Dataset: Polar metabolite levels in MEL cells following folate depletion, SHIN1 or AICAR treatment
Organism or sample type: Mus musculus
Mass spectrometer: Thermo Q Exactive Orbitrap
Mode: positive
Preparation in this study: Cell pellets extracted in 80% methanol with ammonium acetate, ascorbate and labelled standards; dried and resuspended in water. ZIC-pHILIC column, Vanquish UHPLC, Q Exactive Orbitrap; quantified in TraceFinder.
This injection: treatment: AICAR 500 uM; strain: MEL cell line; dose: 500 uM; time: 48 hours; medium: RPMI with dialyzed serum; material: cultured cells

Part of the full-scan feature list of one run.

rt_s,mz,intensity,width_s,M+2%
112,345.185,4.0e5,9,-
112,294.206,3.6e5,12,-
112,419.373,3.4e5,16,-
112,78.615,3.4e5,13,-
112,322.186,3.3e5,9,-
112,260.158,3.0e5,7,-
112,434.312,2.8e5,7,-
112,306.251,2.8e5,4,-
112,294.227,2.7e5,4,-
112,190.145,2.7e5,7,-
112,327.008,1.1e6,10,106
112,393.260,7.2e5,10,-
112,378.266,6.2e5,12,-
112,413.324,4.2e5,17,-
112,320.170,3.9e5,12,-
113,704.579,2.0e6,43,-
113,701.559,1.5e6,30,-
113,392.255,8.8e5,10,-
113,311.197,8.8e5,12,-
113,304.175,8.5e5,10,-
113,409.372,6.6e5,11,-
113,432.239,5.7e5,7,-
113,171.138,5.5e5,9,-
113,228.150,5.4e5,9,-
113,325.212,5.4e5,10,-
113,305.248,5.2e5,12,-
113,387.194,5.0e5,10,-
113,81.618,4.1e5,6,-
113,331.002,3.8e5,10,-
113,354.337,3.4e5,14,-
113,85.846,3.4e5,9,-
113,287.149,3.2e5,4,-
113,316.212,3.2e5,9,-
113,370.295,3.0e5,9,-
113,449.349,2.9e5,19,-
113,337.330,2.9e5,10,-
113,293.175,2.8e5,7,-
113,306.155,2.7e5,9,-
113,334.311,2.5e5,4,-
113,277.200,2.5e5,4,-
113,485.194,2.6e5,7,-
115,748.578,2.1e6,30,-
115,358.368,4.5e5,19,-
115,356.353,4.4e5,20,-
115,393.313,3.5e5,16,-
115,249.185,3.5e5,11,-
115,839.633,3.5e5,7,-
115,334.186,3.2e5,7,-
115,268.154,3.2e5,4,-
115,233.175,3.0e5,6,-
115,490.330,3.0e5,4,-
115,352.306,2.6e5,10,-
115,542.324,2.6e5,14,-
115,311.186,2.7e5,7,-
116,733.590,9.8e5,20,-
116,415.212,8.4e5,11,-
116,211.169,6.9e5,12,-
116,568.340,6.5e5,16,-
116,546.356,6.5e5,14,-
116,316.321,5.4e5,16,-
116,297.181,4.6e5,9,-
116,86.096,4.5e5,7,-
116,421.259,4.2e5,7,-
116,755.575,3.5e5,10,-
116,297.242,2.9e5,7,-
117,163.075,1.2e6,10,-
117,239.128,7.9e5,10,-
117,526.378,7.7e5,16,-
117,570.356,7.3e5,16,-
117,283.165,5.4e5,12,-
117,79.841,5.0e5,16,-
117,335.279,4.8e5,10,-
117,466.137,4.2e5,9,-
117,81.618,3.5e5,6,-
117,729.562,3.4e5,12,-
117,256.227,3.4e5,4,-
117,482.132,3.3e5,7,-
117,288.253,3.2e5,9,-
117,467.301,2.9e5,6,-
117,376.234,2.5e5,13,-
119,311.233,1.4e6,12,4
119,158.154,1.0e6,9,-
119,284.222,8.7e5,10,-
119,214.180,8.7e5,17,-
119,192.139,7.6e5,9,-
119,544.340,7.6e5,19,-
119,255.159,5.6e5,9,-
119,692.407,5.4e5,10,-
119,325.249,5.3e5,10,-
119,736.433,3.6e5,6,-
119,82.731,3.5e5,7,-
119,85.846,3.3e5,9,-
119,280.103,3.1e5,4,-
119,357.237,3.0e5,12,-
119,464.314,2.9e5,6,-
119,313.176,2.9e5,4,-
119,288.108,2.8e5,3,-
119,377.233,2.7e5,10,-
119,357.356,2.6e5,4,-
119,309.227,2.6e5,7,-
